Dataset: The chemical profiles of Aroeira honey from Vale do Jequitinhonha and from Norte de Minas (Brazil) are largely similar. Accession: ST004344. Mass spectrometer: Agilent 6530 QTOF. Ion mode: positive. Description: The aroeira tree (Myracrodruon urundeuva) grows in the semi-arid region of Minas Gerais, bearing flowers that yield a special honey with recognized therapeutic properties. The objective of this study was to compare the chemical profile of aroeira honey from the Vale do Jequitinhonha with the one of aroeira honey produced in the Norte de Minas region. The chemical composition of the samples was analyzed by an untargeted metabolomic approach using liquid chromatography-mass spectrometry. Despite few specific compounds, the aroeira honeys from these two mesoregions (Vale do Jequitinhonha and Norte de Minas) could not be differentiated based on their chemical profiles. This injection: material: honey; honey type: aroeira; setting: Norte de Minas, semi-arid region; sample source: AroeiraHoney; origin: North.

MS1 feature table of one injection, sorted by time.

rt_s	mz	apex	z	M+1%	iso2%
721	254.152	1.4e3	-	-	-
721	223.132	1.4e3	-	-	-
721	165.090	1.0e3	-	-	-
721	441.298	1.0e3	-	-	-
722	207.136	1.3e3	-	-	-
722	265.026	1.2e3	-	-	-
722	147.080	1.1e3	-	-	-
724	100.931	1.3e3	-	-	-
724	143.958	3.7e3	-	-	-
724	182.960	2.1e3	-	-	-
724	184.986	1.6e3	-	-	-
724	223.094	1.1e3	-	-	-
724	117.109	1.0e3	-	-	-
724	157.084	9.4e2	-	-	-
725	126.966	1.3e3	-	-	-
725	391.285	2.6e3	-	-	-
725	355.131	2.2e3	-	-	-
725	182.985	1.9e3	-	-	-
725	127.038	1.8e3	-	-	-
725	112.007	1.3e3	-	-	-
725	137.132	1.3e3	-	-	-
725	198.148	9.8e2	-	-	-
725	160.074	9.3e2	-	-	-
726	151.035	3.0e3	-	-	-
726	205.084	2.1e3	-	-	-
726	185.041	2.0e3	-	-	-
726	195.099	1.9e3	-	-	-
726	101.965	1.3e3	-	-	-
726	169.085	1.3e3	-	-	-
726	227.128	1.3e3	-	-	-
726	103.074	1.3e3	-	-	-
726	371.314	1.0e3	-	-	-
726	199.133	1.0e3	-	-	-
726	295.260	1.0e3	-	-	-
727	137.964	1.1e3	-	-	-
727	171.101	3.6e3	-	-	-
727	138.089	2.2e3	-	-	-
727	115.957	1.5e3	-	-	-
727	293.174	1.1e3	-	-	-
728	375.199	1.7e3	-	-	-
728	393.293	1.3e3	-	-	-
728	116.974	1.0e3	-	-	-
728	128.987	2.8e3	-	-	-
729	113.963	2.9e3	-	-	-
